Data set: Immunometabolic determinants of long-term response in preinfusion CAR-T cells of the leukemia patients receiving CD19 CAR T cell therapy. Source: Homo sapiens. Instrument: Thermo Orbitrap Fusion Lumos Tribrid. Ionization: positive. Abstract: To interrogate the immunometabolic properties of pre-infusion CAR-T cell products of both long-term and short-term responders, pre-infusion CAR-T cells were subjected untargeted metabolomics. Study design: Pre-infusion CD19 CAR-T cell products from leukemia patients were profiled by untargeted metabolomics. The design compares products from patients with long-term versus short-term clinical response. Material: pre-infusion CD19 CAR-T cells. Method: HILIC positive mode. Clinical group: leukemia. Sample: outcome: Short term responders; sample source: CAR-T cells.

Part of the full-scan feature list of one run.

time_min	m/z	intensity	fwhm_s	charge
6.57	484.7939	1.7e5	6	-
6.57	212.8518	1.6e5	9	-
6.57	374.8272	1.6e5	5	-
6.57	152.9351	1.5e5	5	-
6.57	230.9954	1.5e5	7	-
6.57	700.7576	1.4e5	4	-
6.57	508.7998	1.3e5	4	-
6.57	77.9263	1.2e5	4	-
6.57	428.7649	1.2e5	5	-
6.57	562.8811	1.1e5	4	-
6.57	356.8553	1.0e5	7	-
6.57	192.9066	9.6e4	5	-
6.57	655.9111	9.1e4	4	-
6.58	402.0981	2.5e5	6	-
6.58	232.8110	2.5e5	9	-
6.58	365.9205	2.0e5	8	-
6.58	233.0092	1.9e5	5	-
6.58	412.8762	1.3e5	5	-
6.58	332.0565	1.1e5	6	-
6.58	369.9152	1.0e5	7	-
6.58	778.7253	9.9e4	4	-
6.58	582.7161	9.5e4	2	-
6.58	242.9605	9.4e4	7	-
6.58	498.8984	8.7e4	2	-
6.58	375.0985	7.2e5	6	-
6.58	446.1356	4.7e5	3	1
6.58	240.1724	3.4e5	7	-
6.58	473.1353	1.4e5	2	-
6.58	544.7606	1.0e5	7	-
6.58	232.0736	9.4e4	2	-
6.58	242.0790	8.8e4	2	-
6.58	190.0033	8.6e4	7	-
6.59	195.0530	1.1e6	4	1
6.59	300.9465	6.0e5	5	-
6.59	294.9295	4.0e5	9	-
6.59	339.1205	9.1e4	3	-
6.59	401.1573	8.8e4	3	-
6.60	97.0759	3.1e5	2	-
6.60	203.2230	1.8e5	7	-
6.61	202.9692	2.8e5	5	-
